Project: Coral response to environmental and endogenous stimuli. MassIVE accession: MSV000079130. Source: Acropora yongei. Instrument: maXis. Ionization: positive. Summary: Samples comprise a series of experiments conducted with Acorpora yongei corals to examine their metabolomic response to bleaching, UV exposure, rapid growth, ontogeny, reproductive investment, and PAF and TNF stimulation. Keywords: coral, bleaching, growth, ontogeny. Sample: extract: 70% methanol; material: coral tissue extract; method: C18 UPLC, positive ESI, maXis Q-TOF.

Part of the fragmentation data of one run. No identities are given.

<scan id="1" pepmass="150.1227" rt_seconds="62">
<mz_values>107.0708 116.9293 119.0673 120.0795 124.9916 132.0846 134.0958 135.1048 136.1063 136.1802</mz_values>
<intensity_values>9 9 10 39 14 10 80 100 24 7</intensity_values>
</scan>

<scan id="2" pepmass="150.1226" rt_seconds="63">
<mz_values>107.0717 115.0581 120.0786 134.0960 135.1035 136.0153 136.1054 136.8266 143.9543</mz_values>
<intensity_values>15 19 53 83 100 12 19 6 8</intensity_values>
</scan>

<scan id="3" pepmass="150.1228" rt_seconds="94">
<mz_values>91.0520 106.0664 116.9310 120.0792 122.0193 122.0941 134.0962 135.1046 136.1076 150.1256</mz_values>
<intensity_values>14 15 21 35 16 13 62 100 25 42</intensity_values>
</scan>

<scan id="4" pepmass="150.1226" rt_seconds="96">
<mz_values>91.0539 106.0663 107.0750 118.0688 120.0809 121.0846 134.0967 135.1041 136.1067 148.1125</mz_values>
<intensity_values>11 8 9 11 67 13 97 100 22 13</intensity_values>
</scan>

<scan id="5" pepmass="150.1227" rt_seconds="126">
<mz_values>93.0721 103.0525 107.0732 107.0894 108.0905 120.0791 134.0962 135.1034 136.1113 148.1097</mz_values>
<intensity_values>11 10 10 13 10 36 51 100 31 10</intensity_values>
</scan>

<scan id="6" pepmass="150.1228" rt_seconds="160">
<mz_values>93.0703 106.0685 107.0690 120.0797 131.0759 134.0961 135.0820 135.1042 136.1084 150.1264</mz_values>
<intensity_values>6 8 7 36 7 46 6 100 12 13</intensity_values>
</scan>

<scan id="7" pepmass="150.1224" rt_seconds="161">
<mz_values>92.0497 94.0654 118.0662 119.0695 120.0803 122.0962 134.0636 134.0957 134.9453 135.1037</mz_values>
<intensity_values>10 10 11 12 26 12 12 55 12 100</intensity_values>
</scan>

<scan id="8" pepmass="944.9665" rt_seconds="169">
<mz_values>537.3690 727.8113 731.6552 768.7347 790.6566 801.7585 862.7491 894.2584 932.1505 939.1266</mz_values>
<intensity_values>100 36 66 95 71 48 59 49 48 62</intensity_values>
</scan>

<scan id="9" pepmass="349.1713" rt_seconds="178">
<mz_values>136.9784 171.1057 176.9231 185.1105 209.8749 215.1812 231.9733 243.8674 290.8872 296.9432</mz_values>
<intensity_values>70 61 96 98 46 75 100 79 51 81</intensity_values>
</scan>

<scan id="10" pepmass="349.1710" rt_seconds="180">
<mz_values>175.9134 215.0645 217.9224 234.9380 245.8387 257.9477 258.0021 270.9568 303.1898 303.2245</mz_values>
<intensity_values>70 97 81 83 100 73 78 59 64 83</intensity_values>
</scan>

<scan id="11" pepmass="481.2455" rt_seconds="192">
<mz_values>140.9568 181.0816 250.9254 295.1106 320.8521 322.0295 328.9771 389.4310 391.1413 399.0130</mz_values>
<intensity_values>76 71 71 95 71 89 80 77 80 100</intensity_values>
</scan>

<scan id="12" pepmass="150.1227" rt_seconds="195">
<mz_values>94.0733 119.0743 120.0811 121.0841 133.0863 134.0970 135.1050 136.1061 148.1078 150.1263</mz_values>
<intensity_values>6 6 17 7 5 63 100 17 6 15</intensity_values>
</scan>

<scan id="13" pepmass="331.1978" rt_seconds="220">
<mz_values>133.0633 135.8672 139.0145 178.9351 210.9977 260.9285 261.8681 267.9315 272.1995 329.1905</mz_values>
<intensity_values>71 100 73 73 65 68 61 63 66 61</intensity_values>
</scan>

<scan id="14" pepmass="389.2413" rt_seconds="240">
<mz_values>149.0270 183.0958 188.9094 207.0643 229.0751 232.9256 272.1533 329.1180 336.3820 341.2394</mz_values>
<intensity_values>61 80 65 61 67 100 67 64 76 66</intensity_values>
</scan>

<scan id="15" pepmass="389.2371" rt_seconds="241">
<mz_values>149.0221 170.9570 193.9731 203.0659 232.9377 246.1253 249.0532 266.8931 277.0174 294.9603</mz_values>
<intensity_values>97 87 76 81 76 93 84 74 100 76</intensity_values>
</scan>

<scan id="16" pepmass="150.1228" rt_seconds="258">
<mz_values>94.0667 106.0636 107.0718 117.0716 119.0740 120.0804 121.0810 134.0971 135.1039 136.1063</mz_values>
<intensity_values>6 7 5 6 11 17 4 41 100 17</intensity_values>
</scan>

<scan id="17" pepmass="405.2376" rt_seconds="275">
<mz_values>99.9908 175.0774 214.1201 215.1217 216.1220 216.8277 270.9107 287.1686 292.9713 331.1794</mz_values>
<intensity_values>13 10 100 35 9 10 10 9 9 10</intensity_values>
</scan>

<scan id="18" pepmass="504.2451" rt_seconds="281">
<mz_values>245.1522 337.2550 342.8515 404.2298 425.8623 452.7384 456.7106 486.2566 487.2516 496.2859</mz_values>
<intensity_values>34 31 33 40 45 32 38 100 61 37</intensity_values>
</scan>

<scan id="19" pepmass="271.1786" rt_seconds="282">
<mz_values>105.0690 113.9856 119.0856 131.0854 145.1024 161.1319 172.1212 185.0876 239.1796 260.1381</mz_values>
<intensity_values>100 39 35 35 45 39 36 33 38 35</intensity_values>
</scan>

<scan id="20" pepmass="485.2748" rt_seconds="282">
<mz_values>319.2408 337.2511 412.2848 413.2878 414.2852 430.2942 431.2972 432.3150 466.3080 483.2784</mz_values>
<intensity_values>9 23 100 41 12 39 21 15 16 10</intensity_values>
</scan>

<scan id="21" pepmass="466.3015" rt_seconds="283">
<mz_values>209.1327 211.1484 213.1615 227.1428 227.1790 319.2411 337.2512 338.2543 412.2822 413.2824</mz_values>
<intensity_values>42 24 33 30 28 77 95 37 100 31</intensity_values>
</scan>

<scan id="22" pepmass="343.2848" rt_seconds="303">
<mz_values>95.0885 163.0086 165.1590 183.0607 240.2313 262.9381 267.9247 270.2360 307.3652 331.1176</mz_values>
<intensity_values>18 18 18 16 100 25 16 15 16 17</intensity_values>
</scan>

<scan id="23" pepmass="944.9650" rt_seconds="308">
<mz_values>107.9667 328.9058 362.9399 527.2771 749.7023 762.7657 817.6834 856.7628 858.2081 879.2185</mz_values>
<intensity_values>61 66 100 70 53 82 68 57 64 61</intensity_values>
</scan>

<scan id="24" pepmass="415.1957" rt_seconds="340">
<mz_values>107.0842 115.0527 119.0853 120.0893 135.0792 136.0811 153.0579 241.9320 319.9052 342.8743</mz_values>
<intensity_values>22 12 100 14 19 8 11 8 8 8</intensity_values>
</scan>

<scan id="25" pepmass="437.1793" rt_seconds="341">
<mz_values>132.9900 141.0730 167.0277 207.0704 213.0903 231.0588 239.1295 263.1776 303.1254 434.2742</mz_values>
<intensity_values>58 42 51 39 45 45 41 53 100 49</intensity_values>
</scan>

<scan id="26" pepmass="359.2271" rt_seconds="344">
<mz_values>145.0739 185.1126 204.9303 205.9001 223.1229 224.9101 284.9229 306.8940 320.0181 331.2294</mz_values>
<intensity_values>100 87 94 48 57 51 67 97 52 60</intensity_values>
</scan>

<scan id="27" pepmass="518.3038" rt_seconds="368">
<mz_values>107.9665 146.9815 282.8713 289.1549 313.2737 314.2794 335.2553 417.1923 459.2407 460.2451</mz_values>
<intensity_values>17 100 16 25 40 25 21 18 29 21</intensity_values>
</scan>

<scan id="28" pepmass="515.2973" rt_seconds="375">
<mz_values>104.1073 119.0783 151.0552 226.9564 229.1203 243.9416 251.1178 459.2491 460.2496 460.2780</mz_values>
<intensity_values>67 15 15 16 15 15 16 100 19 17</intensity_values>
</scan>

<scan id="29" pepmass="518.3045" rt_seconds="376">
<mz_values>104.1078 105.1093 124.0812 146.9813 313.2749 445.2870 459.2462 460.2531 461.2491 518.3082</mz_values>
<intensity_values>55 18 20 39 29 19 100 35 34 39</intensity_values>
</scan>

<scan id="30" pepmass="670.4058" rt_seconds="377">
<mz_values>104.1056 184.0733 185.0749 200.9469 376.9140 387.2144 422.8522 473.9668 518.3469 533.0852</mz_values>
<intensity_values>6 100 12 6 6 6 7 7 7 6</intensity_values>
</scan>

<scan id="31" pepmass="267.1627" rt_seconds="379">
<mz_values>95.0872 98.9841 112.9946 124.0765 136.1198 160.9214 173.1076 181.0359 187.1789 198.1274</mz_values>
<intensity_values>16 100 12 17 15 10 11 17 10 12</intensity_values>
</scan>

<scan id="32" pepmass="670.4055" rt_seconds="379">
<mz_values>104.1056 184.0728 185.0741 253.1461 262.9183 406.3445 408.3086 480.2179 605.7693 630.1130</mz_values>
<intensity_values>9 100 14 9 11 8 8 8 10 7</intensity_values>
</scan>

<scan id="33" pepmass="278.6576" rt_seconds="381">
<mz_values>104.1087 112.9929 136.9265 154.9392 162.9480 184.0731 192.9583 236.9851 254.9928 258.0365</mz_values>
<intensity_values>77 68 25 29 38 100 34 26 37 24</intensity_values>
</scan>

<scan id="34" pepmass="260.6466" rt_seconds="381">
<mz_values>104.1074 112.9902 118.9252 136.9342 144.0408 163.9530 184.0734 216.9764 228.9763 236.9801</mz_values>
<intensity_values>64 40 30 57 32 31 100 52 33 31</intensity_values>
</scan>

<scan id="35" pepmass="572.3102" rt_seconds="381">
<mz_values>104.1060 105.1177 147.9846 315.0829 366.8888 445.2686 446.2798 504.3442 505.3473 521.7305</mz_values>
<intensity_values>53 18 16 14 16 100 24 46 22 16</intensity_values>
</scan>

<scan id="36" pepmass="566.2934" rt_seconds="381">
<mz_values>104.1072 105.1132 295.0578 405.2092 444.3143 445.2923 453.2377 461.2280 469.7757 479.2471</mz_values>
<intensity_values>100 17 17 25 21 19 23 31 20 20</intensity_values>
</scan>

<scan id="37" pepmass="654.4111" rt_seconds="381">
<mz_values>123.0793 142.0889 184.0725 241.1064 252.1286 359.2278 392.6592 395.9035 568.3060 620.5010</mz_values>
<intensity_values>16 14 100 17 14 16 12 15 17 18</intensity_values>
</scan>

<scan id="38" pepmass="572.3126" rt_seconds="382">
<mz_values>104.1077 282.9154 288.0297 380.8788 423.2244 445.2703 446.2756 461.2055 504.3385 505.3383</mz_values>
<intensity_values>62 12 14 13 22 100 43 14 39 27</intensity_values>
</scan>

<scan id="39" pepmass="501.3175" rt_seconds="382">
<mz_values>104.1074 370.2498 441.3241 445.2684 446.2736 447.2556 472.2835</mz_values>
<intensity_values>26 3 3 100 6 4 3</intensity_values>
</scan>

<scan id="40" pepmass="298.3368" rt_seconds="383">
<mz_values>112.9921 140.9145 152.1114 158.1905 172.9510 186.2210 187.2237 192.9574 194.8807 279.8903</mz_values>
<intensity_values>12 13 11 100 11 81 36 12 13 11</intensity_values>
</scan>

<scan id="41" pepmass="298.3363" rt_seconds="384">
<mz_values>95.0874 98.9845 156.1708 158.1894 186.2230 188.2264 198.9636 214.9184 240.2323 263.2096</mz_values>
<intensity_values>26 23 23 100 62 22 25 24 25 23</intensity_values>
</scan>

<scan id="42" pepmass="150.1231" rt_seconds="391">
<mz_values>93.0693 94.0639 106.0640 118.0672 120.0806 121.0864 122.0982 134.0968 135.1040 136.1084</mz_values>
<intensity_values>4 4 4 4 22 4 3 66 100 10</intensity_values>
</scan>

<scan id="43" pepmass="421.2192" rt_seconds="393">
<mz_values>120.9708 141.0871 146.9806 147.9833 203.0452 221.0541 222.0619 295.1496 321.1417 322.1458</mz_values>
<intensity_values>8 10 59 15 15 65 8 7 100 18</intensity_values>
</scan>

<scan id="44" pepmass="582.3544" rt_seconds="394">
<mz_values>168.0681 174.9352 184.0745 240.9730 289.1583 314.2138 319.2289 339.1896 407.1321 449.1591</mz_values>
<intensity_values>17 18 100 17 17 17 28 17 21 16</intensity_values>
</scan>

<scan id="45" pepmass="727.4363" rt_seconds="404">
<mz_values>158.9685 167.0016 184.0692 226.9537 289.1479 312.1462 357.1816 481.2746 658.8799 708.6263</mz_values>
<intensity_values>87 100 93 100 80 77 77 77 82 82</intensity_values>
</scan>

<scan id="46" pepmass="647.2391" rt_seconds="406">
<mz_values>144.9423 185.0696 335.0803 335.1237 335.6889 336.1288 391.2319 446.1482 463.3383 587.3373</mz_values>
<intensity_values>6 6 5 100 5 34 5 5 7 20</intensity_values>
</scan>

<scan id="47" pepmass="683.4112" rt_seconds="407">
<mz_values>184.0710 297.2375 392.8591 419.1738 465.0028 487.2818 522.1472 565.4092 601.7993 638.7606</mz_values>
<intensity_values>83 64 54 62 55 100 50 52 54 53</intensity_values>
</scan>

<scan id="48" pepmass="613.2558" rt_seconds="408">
<mz_values>104.1081 183.1092 238.9104 301.1387 325.1548 335.1230 386.8863 430.9905 487.2809 547.3651</mz_values>
<intensity_values>33 19 17 50 19 100 17 19 49 19</intensity_values>
</scan>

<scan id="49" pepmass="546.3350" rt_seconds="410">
<mz_values>104.1078 146.9826 184.0762 264.1722 270.3276 301.1411 341.3069 457.1571 487.2761 488.2864</mz_values>
<intensity_values>46 14 17 15 13 15 17 13 100 26</intensity_values>
</scan>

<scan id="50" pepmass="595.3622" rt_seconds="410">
<mz_values>90.9741 123.0855 184.0746 270.3047 285.1214 366.1969 431.7925 461.2810 495.2981 531.2911</mz_values>
<intensity_values>82 75 74 71 79 74 100 79 74 74</intensity_values>
</scan>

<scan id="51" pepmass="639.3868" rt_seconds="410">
<mz_values>226.9477 242.9819 341.1989 361.2627 365.1617 372.1812 374.8851 375.2320 522.9388 552.8777</mz_values>
<intensity_values>96 98 100 98 100 91 96 98 96 84</intensity_values>
</scan>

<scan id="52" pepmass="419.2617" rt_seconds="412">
<mz_values>184.8881 206.9315 219.1397 260.1314 276.9212 279.1478 284.9365 285.1246 293.1397 315.1842</mz_values>
<intensity_values>71 62 68 61 62 81 100 62 75 70</intensity_values>
</scan>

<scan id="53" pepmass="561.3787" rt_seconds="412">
<mz_values>91.0538 129.9865 220.9459 225.0804 242.0180 347.2949 400.1385 444.8583 454.7559 473.2918</mz_values>
<intensity_values>49 41 100 41 41 40 46 49 48 38</intensity_values>
</scan>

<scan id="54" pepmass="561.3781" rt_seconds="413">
<mz_values>221.0769 226.9507 282.0452 288.9215 291.1415 301.1414 373.0345 385.0413 396.8181 400.3343</mz_values>
<intensity_values>68 100 84 81 68 71 74 79 96 93</intensity_values>
</scan>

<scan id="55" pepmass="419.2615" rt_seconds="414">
<mz_values>127.0405 132.9899 149.0175 171.0666 241.1123 293.1322 294.1437 375.2404 378.0522 417.2943</mz_values>
<intensity_values>76 68 66 89 65 78 100 72 67 64</intensity_values>
</scan>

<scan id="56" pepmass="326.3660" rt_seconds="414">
<mz_values>97.0674 151.1165 162.9478 168.0141 184.2039 186.2220 187.2246 226.1660 277.0609 310.1457</mz_values>
<intensity_values>28 28 26 25 22 100 32 24 34 22</intensity_values>
</scan>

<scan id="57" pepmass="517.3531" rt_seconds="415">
<mz_values>174.9353 187.0978 205.1161 261.1763 266.8870 291.1519 367.6881 378.2650 392.8244 503.2811</mz_values>
<intensity_values>100 74 91 87 79 87 79 96 76 100</intensity_values>
</scan>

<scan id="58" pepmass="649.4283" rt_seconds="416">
<mz_values>104.1071 107.9713 158.9637 184.0742 185.0752 226.9507 289.8221 355.2514 474.2110 629.3256</mz_values>
<intensity_values>46 46 40 100 44 40 45 44 50 46</intensity_values>
</scan>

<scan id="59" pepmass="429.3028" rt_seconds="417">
<mz_values>123.1166 158.9661 168.9336 184.0706 198.9158 217.0973 263.1481 303.2275 311.3013 358.2451</mz_values>
<intensity_values>68 100 64 58 59 66 79 63 84 58</intensity_values>
</scan>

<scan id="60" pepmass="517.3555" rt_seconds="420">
<mz_values>167.0660 199.0899 334.9093 360.0688 364.1778 378.8572 405.2991 458.2859 501.3717 515.3307</mz_values>
<intensity_values>64 91 80 100 65 86 68 70 85 67</intensity_values>
</scan>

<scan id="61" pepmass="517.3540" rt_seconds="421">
<mz_values>183.0557 195.0670 221.1097 243.0879 270.9109 280.9970 282.8582 293.1419 383.0721 514.4190</mz_values>
<intensity_values>79 91 100 82 83 80 82 88 77 92</intensity_values>
</scan>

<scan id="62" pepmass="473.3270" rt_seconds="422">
<mz_values>129.0515 187.1223 200.9505 222.0132 242.9204 257.0503 292.9042 313.1955 316.9860 459.2881</mz_values>
<intensity_values>82 77 78 100 72 68 71 93 68 74</intensity_values>
</scan>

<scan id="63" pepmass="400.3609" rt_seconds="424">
<mz_values>121.1047 128.0178 134.9985 189.0187 220.9051 293.2230 311.2915 312.2961 313.3046 343.2126</mz_values>
<intensity_values>12 14 10 12 14 13 100 33 12 12</intensity_values>
</scan>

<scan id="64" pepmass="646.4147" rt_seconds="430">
<mz_values>122.0349 125.0052 184.0727 297.2381 360.9912 361.2748 399.1131 441.3655 587.3336 588.3298</mz_values>
<intensity_values>12 10 100 11 12 17 13 12 44 27</intensity_values>
</scan>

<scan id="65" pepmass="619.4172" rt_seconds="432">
<mz_values>136.0459 184.0720 226.9538 233.1203 278.1418 307.1912 362.2550 384.8267 429.8723 463.8971</mz_values>
<intensity_values>74 91 74 100 69 74 71 67 80 75</intensity_values>
</scan>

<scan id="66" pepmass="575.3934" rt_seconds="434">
<mz_values>103.0145 178.0979 184.0778 235.0938 237.1120 249.1167 288.9187 301.2180 311.2617 557.8273</mz_values>
<intensity_values>74 100 78 74 97 86 80 75 82 74</intensity_values>
</scan>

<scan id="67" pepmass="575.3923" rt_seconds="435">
<mz_values>158.9692 200.9454 221.9426 231.1440 249.1517 302.9133 309.2010 389.3110 516.3766 573.3708</mz_values>
<intensity_values>61 56 59 59 95 100 82 65 67 79</intensity_values>
</scan>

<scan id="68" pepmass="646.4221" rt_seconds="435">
<mz_values>104.1103 184.0713 185.0784 290.9286 291.1595 374.8946 408.8983 480.8053 496.8341 588.3498</mz_values>
<intensity_values>13 100 23 12 15 11 11 11 11 12</intensity_values>
</scan>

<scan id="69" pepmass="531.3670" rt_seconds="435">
<mz_values>121.9912 158.9617 224.9352 244.9071 330.9126 385.3004 417.2995 453.9649 474.3209 529.2221</mz_values>
<intensity_values>100 82 75 69 76 82 83 83 75 75</intensity_values>
</scan>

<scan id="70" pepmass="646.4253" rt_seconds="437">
<mz_values>171.0666 173.9549 184.0759 325.1231 341.3025 365.2309 372.8964 373.3077 445.4052 588.3047</mz_values>
<intensity_values>16 17 100 17 15 15 15 18 15 15</intensity_values>
</scan>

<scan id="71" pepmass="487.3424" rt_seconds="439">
<mz_values>105.0685 126.9731 165.0912 194.9362 221.1153 226.9986 284.8529 359.2422 389.1486 485.2555</mz_values>
<intensity_values>100 92 95 78 83 88 98 82 82 98</intensity_values>
</scan>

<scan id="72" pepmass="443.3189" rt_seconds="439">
<mz_values>109.1027 180.0736 181.0363 184.0747 203.0944 255.1232 277.1269 297.0182 301.1379 329.0893</mz_values>
<intensity_values>78 79 81 100 91 79 87 76 90 81</intensity_values>
</scan>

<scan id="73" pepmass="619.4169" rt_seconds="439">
<mz_values>118.9741 200.9501 261.0763 262.9221 278.9055 481.8077 489.7997 503.3387 580.3185 617.8058</mz_values>
<intensity_values>80 79 82 80 83 88 88 94 83 100</intensity_values>
</scan>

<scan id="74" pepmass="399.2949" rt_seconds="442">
<mz_values>94.0732 133.0954 218.0896 253.1436 275.2748 287.1242 299.1658 301.1483 303.1166 397.1829</mz_values>
<intensity_values>91 70 68 75 57 64 62 59 100 49</intensity_values>
</scan>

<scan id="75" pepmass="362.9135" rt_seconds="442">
<mz_values>97.0301 149.0296 158.9629 226.9510 275.0800 291.2298 308.9026 346.2133 361.1724 361.2632</mz_values>
<intensity_values>99 81 100 87 54 74 52 58 48 61</intensity_values>
</scan>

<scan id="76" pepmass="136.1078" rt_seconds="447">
<mz_values>105.0582 106.0693 120.0813 121.0882 122.0918 134.0970 136.1115</mz_values>
<intensity_values>11 14 28 100 28 34 25</intensity_values>
</scan>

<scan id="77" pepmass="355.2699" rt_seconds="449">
<mz_values>93.0395 98.9784 107.9623 111.0780 209.0047 219.0545 311.9072 337.1490 339.3451</mz_values>
<intensity_values>75 96 100 94 49 87 53 58 85</intensity_values>
</scan>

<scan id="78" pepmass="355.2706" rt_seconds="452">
<mz_values>109.1068 113.0816 114.0870 184.9776 191.9744 195.0668 215.1196 231.1462 285.0142 353.1986</mz_values>
<intensity_values>79 97 90 100 81 97 84 65 68 77</intensity_values>
</scan>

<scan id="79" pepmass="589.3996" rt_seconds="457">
<mz_values>152.9592 158.9636 200.9615 261.1470 288.9282 308.2836 349.2526 454.8582 559.5570 587.3962</mz_values>
<intensity_values>88 62 95 80 64 70 100 67 94 80</intensity_values>
</scan>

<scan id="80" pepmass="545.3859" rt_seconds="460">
<mz_values>184.0665 194.9389 204.0996 310.9204 378.3304 457.8597 476.3365 487.2813 489.4076 543.3467</mz_values>
<intensity_values>98 86 98 100 89 82 75 77 91 79</intensity_values>
</scan>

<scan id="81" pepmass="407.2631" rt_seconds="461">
<mz_values>121.0976 149.0196 169.0454 189.1391 190.1669 240.2010 261.1468 281.1700 295.1502 303.8963</mz_values>
<intensity_values>40 28 33 34 27 28 38 27 100 30</intensity_values>
</scan>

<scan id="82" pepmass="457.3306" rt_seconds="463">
<mz_values>184.0797 194.9968 275.1057 289.1440 313.2037 325.1543 351.2369 367.2253 401.2878 455.3002</mz_values>
<intensity_values>69 72 64 69 100 80 74 72 85 78</intensity_values>
</scan>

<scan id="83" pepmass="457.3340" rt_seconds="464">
<mz_values>190.9989 210.0613 251.2054 261.1430 289.1201 309.1744 312.9581 313.2082 401.3051 411.2934</mz_values>
<intensity_values>76 77 79 76 97 70 68 100 65 63</intensity_values>
</scan>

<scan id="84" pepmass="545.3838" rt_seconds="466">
<mz_values>191.9297 243.1180 261.1527 263.1642 265.1754 282.9106 288.9070 313.2118 419.3441 543.3933</mz_values>
<intensity_values>80 85 80 78 75 88 74 83 100 77</intensity_values>
</scan>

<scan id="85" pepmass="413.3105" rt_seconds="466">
<mz_values>109.1024 163.0793 176.9964 184.0660 209.0473 211.1502 224.1464 239.0884 313.2047 357.1507</mz_values>
<intensity_values>68 88 67 80 89 100 94 71 77 76</intensity_values>
</scan>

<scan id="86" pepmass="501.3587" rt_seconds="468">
<mz_values>160.9717 226.9537 234.9888 281.0925 329.1749 336.9216 383.3042 399.2167 485.3685 499.3267</mz_values>
<intensity_values>100 79 82 74 75 69 71 94 71 72</intensity_values>
</scan>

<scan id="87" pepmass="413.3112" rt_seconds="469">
<mz_values>105.0684 121.0955 165.0475 217.1176 233.1502 266.1750 273.1061 308.9022 313.2159 327.1819</mz_values>
<intensity_values>96 91 69 71 73 82 76 68 100 93</intensity_values>
</scan>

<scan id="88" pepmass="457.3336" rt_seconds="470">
<mz_values>129.9868 197.0761 239.1262 268.8934 294.9435 325.2737 369.2542 393.2084 402.3119 437.2108</mz_values>
<intensity_values>72 65 100 66 71 65 65 75 78 74</intensity_values>
</scan>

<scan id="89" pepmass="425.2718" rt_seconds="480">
<mz_values>159.0840 220.9312 291.1583 311.1310 315.1245 363.1681 369.2191 387.2193 393.2342 423.3608</mz_values>
<intensity_values>56 61 69 58 62 57 100 71 56 61</intensity_values>
</scan>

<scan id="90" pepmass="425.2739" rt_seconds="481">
<mz_values>155.1078 165.0755 186.0100 197.1147 218.9246 219.1367 253.1557 302.1501 367.1874 404.2773</mz_values>
<intensity_values>66 86 84 100 84 91 71 62 93 62</intensity_values>
</scan>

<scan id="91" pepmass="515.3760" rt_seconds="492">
<mz_values>107.9650 158.9601 197.0925 226.9546 250.1787 283.9330 315.1877 363.1829 382.3120 402.8622</mz_values>
<intensity_values>72 72 70 59 74 100 63 72 66 61</intensity_values>
</scan>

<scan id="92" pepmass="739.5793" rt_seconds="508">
<mz_values>226.9535 243.9360 325.1414 336.9234 381.2982 381.3609 382.3004 383.3041 398.9028 637.4003</mz_values>
<intensity_values>9 5 5 6 100 7 22 12 6 6</intensity_values>
</scan>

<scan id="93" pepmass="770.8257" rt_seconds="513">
<mz_values>184.0709 185.0706 200.9478 226.9468 336.9341 362.9241 385.2331 410.2784 430.9083 767.5823</mz_values>
<intensity_values>54 18 17 100 14 35 17 14 15 14</intensity_values>
</scan>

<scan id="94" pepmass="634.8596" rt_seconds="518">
<mz_values>158.9623 210.1188 211.0757 218.9251 226.9503 237.1514 353.0604 360.1368 476.8582 499.3152</mz_values>
<intensity_values>25 14 13 13 100 13 15 16 14 14</intensity_values>
</scan>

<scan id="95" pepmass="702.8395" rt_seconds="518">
<mz_values>124.1234 158.9631 226.9517 237.1514 269.0631 294.9435 335.2117 339.2391 362.9251 435.2779</mz_values>
<intensity_values>17 25 100 19 18 17 20 30 41 18</intensity_values>
</scan>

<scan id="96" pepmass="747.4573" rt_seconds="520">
<mz_values>200.9530 226.9501 260.9193 264.9143 336.9254 385.2364 386.2404 394.2856 404.9086 426.2619</mz_values>
<intensity_values>15 10 7 11 15 100 35 7 9 6</intensity_values>
</scan>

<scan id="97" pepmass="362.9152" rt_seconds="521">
<mz_values>105.0686 149.0226 158.9637 221.2339 226.9528 227.9472 251.1307 303.1618 305.2375 361.3503</mz_values>
<intensity_values>9 58 100 14 29 16 15 10 10 13</intensity_values>
</scan>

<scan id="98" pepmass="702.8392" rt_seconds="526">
<mz_values>158.9673 216.9096 226.9503 294.9379 320.7916 362.9252 389.3055 430.9164 447.3429 497.8795</mz_values>
<intensity_values>22 25 100 35 21 37 17 19 21 19</intensity_values>
</scan>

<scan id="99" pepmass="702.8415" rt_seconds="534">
<mz_values>175.9523 216.9297 226.9520 294.9350 362.9217 456.3441 494.0891 514.8461 519.3671 566.8622</mz_values>
<intensity_values>16 14 100 34 33 16 17 15 14 14</intensity_values>
</scan>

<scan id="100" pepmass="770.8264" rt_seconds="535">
<mz_values>158.9657 184.0732 226.9514 277.1329 289.0595 358.1935 362.9293 364.8571 424.2409 430.9190</mz_values>
<intensity_values>17 100 76 19 18 19 85 26 19 28</intensity_values>
</scan>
